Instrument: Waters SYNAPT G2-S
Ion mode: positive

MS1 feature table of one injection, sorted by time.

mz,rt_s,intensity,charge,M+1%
599.503,807,4.5e2,-,-
703.545,807,4.4e2,-,-
801.583,807,4.1e2,-,-
942.703,807,3.5e2,-,-
773.533,807,3.5e2,-,-
967.731,807,3.3e2,-,-
540.447,807,3.0e2,-,-
576.506,807,2.8e2,-,-
884.704,807,2.7e2,-,-
927.740,807,5.0e2,1,38
644.492,807,4.8e2,-,-
372.344,807,3.8e2,-,-
774.590,807,3.4e2,-,-
471.369,807,3.3e2,-,-
744.440,807,3.3e2,-,-
814.612,807,3.0e2,-,-
730.562,807,3.0e2,-,-
881.671,807,2.6e2,-,-
702.544,808,5.4e2,-,-
1132.787,808,4.2e2,-,-
686.547,808,4.0e2,-,-
899.690,808,3.7e2,-,-
393.297,808,3.3e2,-,-
827.643,808,2.9e2,-,-
950.720,808,2.7e2,-,-
913.742,808,5.2e2,-,-
377.326,808,4.1e2,-,-
618.520,808,2.9e2,-,-
601.516,808,2.7e2,-,-
946.794,808,2.6e2,-,-
989.716,808,2.6e2,-,-
584.472,808,2.5e2,-,-
325.214,808,4.0e2,-,-
784.574,808,2.7e2,-,-
510.440,809,5.0e2,-,-
853.654,809,3.7e2,-,-
659.511,809,3.7e2,-,-
393.309,809,3.4e2,-,-
944.727,809,3.0e2,-,-
771.601,809,2.9e2,-,-
